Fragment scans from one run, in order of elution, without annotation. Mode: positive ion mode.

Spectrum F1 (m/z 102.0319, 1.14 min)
strong (>30%): 97.0285 84.9594 88.0302 79.0158 88.0054 100.0300 84.0788

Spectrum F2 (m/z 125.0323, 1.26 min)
strong (>30%): 84.9596 125.0320 88.0184 106.9387 108.9861 88.9293 93.9523 106.9922
medium (5-30%): 115.0294 85.0094

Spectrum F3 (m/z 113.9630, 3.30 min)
strong (>30%): 113.9607 85.0701

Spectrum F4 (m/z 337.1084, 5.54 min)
strong (>30%): 234.0481 315.9870 227.0531 315.1111 313.2044 332.0634 294.1085 295.1939 275.1281 279.1067 281.1359 289.1714 166.0529 275.1714
medium (5-30%): 122.0253 122.0846 205.8850 221.1270

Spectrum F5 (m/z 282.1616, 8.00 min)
strong (>30%): 282.1649 226.0968
medium (5-30%): 228.1030 120.0565 95.0853 164.9326 153.1367 116.1133 212.1140 241.1401 227.1041 247.2422 249.1061 266.1332 163.1143 183.0679 227.0831 246.2305

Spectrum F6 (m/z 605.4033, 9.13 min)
strong (>30%): 605.4026 602.4424 603.4413
medium (5-30%): 545.3884 225.0750 207.0781 194.9975 216.1415 166.9839 230.1642 601.4152 233.1390 284.0877 88.1079 413.3036 227.1305 603.5675 522.9804

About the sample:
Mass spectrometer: maXis
Study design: Untargeted positive-mode LC-MS profiling of a marine tide pool community in Hawaii, sampling corals and surrounding sea water. Samples from Montipora capitata, Montipora flabellata and Porites lobata are compared with day and night water blanks.
Run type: blank
Method: positive mode LC-MS, maXis
Project: Waiopae Positive LCMS profile
